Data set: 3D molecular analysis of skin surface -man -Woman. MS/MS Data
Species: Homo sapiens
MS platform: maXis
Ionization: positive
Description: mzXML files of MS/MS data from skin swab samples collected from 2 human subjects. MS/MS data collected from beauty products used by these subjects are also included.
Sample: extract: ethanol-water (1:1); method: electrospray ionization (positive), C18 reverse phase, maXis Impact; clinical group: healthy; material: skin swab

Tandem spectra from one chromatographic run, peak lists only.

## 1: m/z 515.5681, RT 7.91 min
95.0836 42
121.1017 43
221.1418 42
257.2484 37
270.1262 28
283.2362 34
299.1917 31
321.2408 33
355.0375 29
372.2606 32
372.9789 37
512.9540 45
513.2990 28
513.3470 100

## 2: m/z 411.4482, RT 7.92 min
108.0853 53
142.9507 68
179.1518 83
220.0896 92
229.0260 52
251.0800 65
251.1872 63
303.1388 55
327.1634 62
340.0474 55
355.7203 100
369.2298 55
391.2444 72
409.3101 70

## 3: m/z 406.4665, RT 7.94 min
76.9629 37
129.9875 37
133.0891 100
136.0715 62
169.0053 65
323.2409 36
360.3161 72
370.2512 49
373.2054 37
385.1513 42
387.2435 46
396.7462 58
401.6564 38
404.2489 43

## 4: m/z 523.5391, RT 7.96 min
142.9931 31
150.0550 41
151.0757 31
155.0664 31
180.1115 36
211.1453 30
301.7226 30
431.1227 30
442.4889 35
482.3527 33
487.0711 31
496.8384 30
521.1608 32
521.3380 100

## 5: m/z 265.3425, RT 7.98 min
119.0511 52
123.9161 20
130.0871 52
136.9314 77
137.0735 35
148.1209 57
183.9911 12
212.1468 97
247.2408 100
248.1773 37
263.1782 69

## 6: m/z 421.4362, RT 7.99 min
112.9907 77
141.1265 80
267.1086 86
278.1611 84
295.1942 75
307.9309 84
321.2255 100
339.1809 79
340.2261 79
382.2542 91
405.3529 93
406.3832 77
419.1461 77
419.2823 73

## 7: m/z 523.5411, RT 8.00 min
142.9336 5
211.0932 4
216.0514 5
265.2451 4
273.2315 4
323.1508 4
385.0724 4
391.7314 4
461.6925 4
474.4702 4
483.7259 5
503.8935 5
520.3751 5
521.3417 100

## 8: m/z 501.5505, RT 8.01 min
107.0798 12
171.1027 18
189.1143 12
227.1273 77
228.1255 18
245.1353 100
313.2701 85
314.2745 24
358.7054 11
361.8329 12
437.0638 12
481.3452 12
482.3595 12
483.3634 38

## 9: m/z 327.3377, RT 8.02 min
90.8985 46
109.1052 53
137.1271 63
248.2369 52
265.2516 53
269.1093 49
279.0015 59
281.2529 48
284.2645 46
284.2913 47
285.2752 44
286.2777 46
299.2527 100
325.1976 49

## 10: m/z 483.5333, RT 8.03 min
117.0712 40
125.0996 40
139.1408 40
171.1005 40
171.1355 47
227.1231 38
228.1322 36
265.2906 36
355.1228 42
417.7827 44
423.3203 36
480.5799 44
481.3116 58
481.3489 100

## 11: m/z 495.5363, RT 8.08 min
127.9869 24
188.9496 24
189.0345 27
265.1700 33
306.1728 36
321.2141 37
325.3465 38
417.2408 27
456.2899 24
484.2719 24
493.2420 27
493.3003 37
493.3492 100
493.8098 29

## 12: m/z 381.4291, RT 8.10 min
135.1138 73
146.9795 68
184.8849 87
201.0213 65
270.8739 73
292.8695 67
298.0343 100
318.3811 72
336.3418 87
339.3483 78
364.1670 85
364.2771 90
376.1884 85
379.2979 78

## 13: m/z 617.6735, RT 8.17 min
169.1192 69
221.1210 63
228.9184 53
229.2528 54
243.1745 78
305.1891 57
317.2343 56
336.3283 58
394.2784 52
498.6556 61
516.4277 61
551.0632 52
614.8315 58
615.8587 100

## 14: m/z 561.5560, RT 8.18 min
95.0923 40
204.2187 34
227.2443 36
245.1865 35
311.3704 36
409.3775 31
421.2362 33
545.4898 36
558.4600 67
558.5023 33
558.9633 40
559.0339 33
559.4977 100
559.9712 86

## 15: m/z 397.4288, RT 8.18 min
119.1079 100
133.1268 72
158.9956 68
286.2387 72
309.9427 74
342.3038 66
351.2500 68
352.0785 79
353.3193 89
377.4227 64
380.0602 75
395.2788 57
395.4183 83
395.7973 66

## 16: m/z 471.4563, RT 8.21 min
133.1655 67
215.1144 58
231.1760 44
243.2190 53
269.3318 58
290.0018 57
331.3259 54
336.9068 49
342.8733 57
405.3944 57
408.3936 60
441.4064 54
467.7438 47
469.5612 100

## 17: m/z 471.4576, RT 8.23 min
265.2345 61
277.1933 56
311.3632 62
314.3378 59
344.0586 52
371.2810 72
397.9342 54
422.9738 72
443.3930 70
451.3867 58
461.3308 72
469.4168 73
469.5701 66
471.4608 100

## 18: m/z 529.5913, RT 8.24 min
124.0771 77
133.0856 75
202.1225 85
231.1338 94
271.1537 79
304.9264 90
309.9997 83
313.2772 90
389.3340 79
437.3439 75
454.4070 85
467.3508 77
473.3019 100
527.0157 81

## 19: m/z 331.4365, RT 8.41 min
137.1283 49
142.1674 74
155.1791 66
163.0502 44
176.0604 62
198.1389 67
213.2131 100
255.2661 69
257.2474 75
289.1580 64
293.7202 10
329.1532 57

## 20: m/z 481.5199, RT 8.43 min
125.0916 61
140.0586 52
144.0835 95
191.0960 58
210.1207 80
267.8382 58
304.7862 100
339.3534 67
381.9586 64
399.3337 50
424.3073 50
479.3234 61
479.3329 56
479.3462 67

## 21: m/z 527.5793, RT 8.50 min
132.0680 31
139.0785 27
163.1085 33
169.0889 38
245.1370 28
421.4680 49
423.3146 28
484.3520 31
511.4055 31
513.3898 36
524.3523 73
524.8585 100
525.3242 47
525.3674 62

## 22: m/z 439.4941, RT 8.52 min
238.9274 47
268.0796 39
302.9413 58
324.3187 41
342.9411 54
362.3105 72
369.2982 39
399.2548 37
422.3713 40
436.8562 36
437.2389 100
437.2918 45
437.2994 32
437.3272 48

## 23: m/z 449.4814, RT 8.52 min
135.0021 63
168.9776 65
197.0088 57
252.8775 65
270.9807 57
314.9905 60
328.6947 56
333.3106 59
379.9241 75
380.2267 51
381.2954 63
434.3642 68
447.2591 53
447.2962 100

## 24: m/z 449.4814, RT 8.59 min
109.0962 100
137.1309 84
163.1444 73
192.1710 61
363.2475 55
371.1559 68
381.3073 88
385.2182 66
429.3696 73
447.0924 57
447.2495 68
447.2958 61
447.3421 59
447.4052 64

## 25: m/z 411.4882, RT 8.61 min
84.0213 50
185.1174 67
231.0766 87
269.1960 65
299.8746 50
311.0906 47
324.1264 100
370.3020 80
387.2289 55
387.8948 67
389.1931 93
389.2364 72
396.3787 68
409.3269 90

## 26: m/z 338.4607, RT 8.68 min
95.0826 67
109.1023 68
111.1172 70
135.1132 57
164.1599 57
175.1481 57
179.1792 62
202.9861 61
248.2495 63
265.2885 71
277.2902 58
303.3028 92
321.3141 100
322.3188 66

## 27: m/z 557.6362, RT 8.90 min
132.0477 65
134.9954 58
218.1169 91
270.9714 91
283.2603 71
287.9608 73
313.0588 60
371.7504 84
395.3646 75
408.7910 67
493.9340 69
536.3207 78
545.7212 100
555.9819 62

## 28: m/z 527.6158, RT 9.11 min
192.1959 35
227.2086 39
256.9033 45
327.1999 43
337.1077 36
370.9222 36
377.2070 33
416.7312 36
475.4039 30
483.7490 34
509.4104 34
510.3341 35
525.2932 100
525.3729 35

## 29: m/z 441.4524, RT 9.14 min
135.0044 81
216.9250 94
265.9596 60
299.1848 77
308.9594 62
359.0191 96
394.8971 100
403.8326 85
412.3668 68
433.1335 68
438.0050 77
439.3011 74
439.3303 81
439.4012 68

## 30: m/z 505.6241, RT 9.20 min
113.1357 38
135.0042 55
175.1321 35
193.1428 50
197.2198 33
250.1162 32
255.2647 57
263.2728 32
270.9675 33
271.1477 34
313.3133 100
399.1752 32
441.2981 32
502.3804 36

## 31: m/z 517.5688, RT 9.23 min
127.1432 53
233.1115 100
235.1285 60
242.0534 45
260.9511 37
300.9253 63
315.0012 84
332.6678 40
375.2799 40
416.3158 45
485.7938 39
515.2399 38
515.2847 38
515.3501 72

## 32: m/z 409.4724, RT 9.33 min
135.0309 93
150.8197 91
153.1480 86
158.9928 79
210.2273 73
247.2385 75
274.0312 91
328.2620 79
340.7496 100
342.3016 77
371.2321 82
376.1293 79
407.2783 80
407.3626 100

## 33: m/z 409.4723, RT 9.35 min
135.0018 96
270.9691 94
273.9258 78
304.3337 78
304.9694 69
338.1288 75
339.0186 100
341.9303 69
364.8734 92
371.1524 78
392.4742 84
407.1754 98
407.3244 71
407.3605 96

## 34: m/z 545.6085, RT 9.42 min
135.0020 42
226.9492 51
242.1235 40
268.9520 50
270.9723 100
314.9920 42
315.1686 40
363.9232 39
526.0143 42
527.9512 62
542.6142 54
543.3143 45
543.3687 61
543.4117 40

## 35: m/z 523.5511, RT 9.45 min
184.9318 36
236.2939 65
244.1425 48
264.3198 37
271.0427 36
272.0509 38
314.9233 50
391.9939 32
404.1759 36
490.5771 32
498.4482 53
507.4460 46
508.5956 100
521.5298 42

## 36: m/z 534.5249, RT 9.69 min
226.9529 49
261.1203 71
341.1124 46
363.8011 56
379.9557 60
396.9329 50
401.9400 55
406.9504 48
423.2560 68
514.3433 66
531.3723 51
531.3987 100
531.8696 55
532.7971 54

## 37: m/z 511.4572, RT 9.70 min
138.1097 7
142.9380 100
144.9314 9
180.8651 10
215.0461 7
234.1975 10
339.2171 8
413.2657 9
425.1353 7
479.3410 7
480.8583 7
508.5580 7
509.3437 7
509.5907 7

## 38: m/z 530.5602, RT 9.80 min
102.9911 85
145.0376 76
158.9615 75
159.9087 87
199.1590 73
270.9735 87
329.2035 96
357.1890 69
372.9094 69
419.2694 75
443.0634 73
464.0997 80
475.7769 100
527.4153 87

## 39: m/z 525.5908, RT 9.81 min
135.0036 88
285.0977 59
289.1981 78
316.2136 82
320.9160 59
320.9698 73
349.0039 100
357.7534 61
367.9039 88
441.4857 78
522.4255 98
522.5983 86
523.2263 78
523.5829 65

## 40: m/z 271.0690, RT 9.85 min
135.0024 100
147.0822 27
150.1606 28
201.0372 17
230.9217 29
233.7729 27
251.2004 20
269.1662 18

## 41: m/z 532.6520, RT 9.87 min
121.8938 53
142.0650 51
268.9638 50
270.2385 51
270.9786 96
271.9832 49
315.0071 67
327.9241 53
381.2960 51
520.2417 53
529.8168 64
530.2731 67
530.3663 63
530.8820 100

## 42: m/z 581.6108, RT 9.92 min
142.9313 56
164.9163 96
170.9638 63
242.9233 62
245.0587 58
389.2463 60
431.9081 70
447.9028 64
498.1922 58
513.9177 62
513.9520 70
578.3642 70
578.9420 62
579.2733 100

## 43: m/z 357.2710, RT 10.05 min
184.8879 55
292.0226 30
292.3083 39
294.0050 45
321.0964 77
341.2907 43
355.1556 48
355.2832 68
355.3705 100

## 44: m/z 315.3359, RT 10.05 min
171.8282 57
247.9104 46
265.1762 100
285.0024 41
308.1713 57
313.2045 92
313.3560 61

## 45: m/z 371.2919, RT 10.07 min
93.0008 42
189.1600 48
268.2600 51
271.0768 50
304.0763 30
307.2805 30
312.2889 25
324.3288 54
369.2501 48
369.3884 100
369.4183 39

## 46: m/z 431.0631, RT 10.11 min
158.9618 25
226.9496 100
260.0781 22
263.0389 25
288.1487 28
292.9550 20
360.0098 19
362.2371 23
362.9457 22
428.3742 27
429.1777 22
429.2066 21
429.2767 17
429.3055 18

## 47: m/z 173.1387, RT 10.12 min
106.0671 98
130.0599 98
144.1018 75
146.0936 93
159.0916 100

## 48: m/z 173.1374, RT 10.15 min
107.9628 59
131.0806 100
133.0885 68
158.0939 56
